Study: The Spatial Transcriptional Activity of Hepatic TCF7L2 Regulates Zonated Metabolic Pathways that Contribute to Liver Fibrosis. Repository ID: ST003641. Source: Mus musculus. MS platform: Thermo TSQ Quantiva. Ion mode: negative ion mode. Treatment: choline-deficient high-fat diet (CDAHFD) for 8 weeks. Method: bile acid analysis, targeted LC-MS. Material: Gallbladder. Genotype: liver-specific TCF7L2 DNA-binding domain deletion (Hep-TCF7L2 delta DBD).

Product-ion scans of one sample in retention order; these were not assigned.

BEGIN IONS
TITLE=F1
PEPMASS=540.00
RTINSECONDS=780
540.0000 100
END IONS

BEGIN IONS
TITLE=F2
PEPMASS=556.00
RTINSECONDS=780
556.0000 100
END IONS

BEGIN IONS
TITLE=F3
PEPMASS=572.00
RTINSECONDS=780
572.0000 100
END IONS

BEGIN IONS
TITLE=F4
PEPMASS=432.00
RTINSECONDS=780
432.0000 100
END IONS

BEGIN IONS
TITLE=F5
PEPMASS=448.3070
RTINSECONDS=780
448.3070 100
END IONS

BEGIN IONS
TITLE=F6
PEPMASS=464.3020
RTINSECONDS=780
464.3020 100
END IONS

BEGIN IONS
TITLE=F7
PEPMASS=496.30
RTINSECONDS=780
79.9580 2
124.0070 1
496.3000 100
END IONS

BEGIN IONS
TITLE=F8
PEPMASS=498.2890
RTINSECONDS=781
498.2890 100
END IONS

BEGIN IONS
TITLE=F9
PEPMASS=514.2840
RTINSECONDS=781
514.2840 100
END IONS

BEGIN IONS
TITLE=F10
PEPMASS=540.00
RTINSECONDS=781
540.0000 100
END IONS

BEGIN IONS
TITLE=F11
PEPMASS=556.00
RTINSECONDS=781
556.0000 100
END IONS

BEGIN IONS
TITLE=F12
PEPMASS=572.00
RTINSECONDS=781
572.0000 100
END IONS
